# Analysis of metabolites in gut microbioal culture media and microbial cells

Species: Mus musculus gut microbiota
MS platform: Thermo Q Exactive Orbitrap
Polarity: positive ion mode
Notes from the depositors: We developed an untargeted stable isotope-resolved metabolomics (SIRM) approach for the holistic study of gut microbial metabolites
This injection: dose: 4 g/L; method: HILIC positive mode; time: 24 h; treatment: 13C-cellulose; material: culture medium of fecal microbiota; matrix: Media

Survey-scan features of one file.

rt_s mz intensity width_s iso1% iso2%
727 307.0588 3.5e6 9 10 5
727 321.0744 1.5e6 11 12 -
727 398.2058 5.2e5 10 16 -
730 346.9738 1.6e6 13 10 15
730 122.9392 5.6e5 11 - -
732 104.1074 3.1e6 11 - -
732 386.1773 5.2e5 11 - -
733 138.0912 3.4e6 34 8 -
733 133.0277 2.5e6 10 - -
733 200.9911 1.3e6 9 7 10
733 248.0213 5.7e5 9 - -
733 263.9991 5.3e5 9 - -
733 317.0796 5.2e5 20 12 -
735 217.9936 8.4e5 11 10 -
735 270.0095 7.8e5 10 - -
735 150.0549 5.4e5 27 - -
735 273.0898 4.9e5 19 14 -
737 132.0114 6.0e5 14 12 -
739 114.0915 2.8e6 6 - -
740 337.1710 6.3e5 19 15 -
740 398.9800 5.4e5 11 - -
740 272.9840 4.5e5 14 - -
742 434.0057 5.2e5 9 - -
742 275.1741 5.1e5 27 - -
743 116.0982 2.4e6 6 - -
743 90.0918 1.3e6 24 6 -
743 129.0917 1.2e6 29 - -
743 134.1278 7.0e5 6 - -
743 430.0764 6.3e5 10 16 15
743 129.1022 5.1e5 27 - -
745 102.1280 1.0e6 63 - -
745 460.0866 7.0e5 7 22 -
749 172.1442 9.1e5 19 - -
750 218.1284 8.6e5 29 - -
750 131.1100 5.1e5 7 - -
752 358.6815 6.9e5 11 30 -
755 124.0759 5.7e5 24 - -
759 132.1149 3.8e6 29 13 -
759 118.0864 3.3e6 6 - -
759 131.1126 3.1e6 7 - -
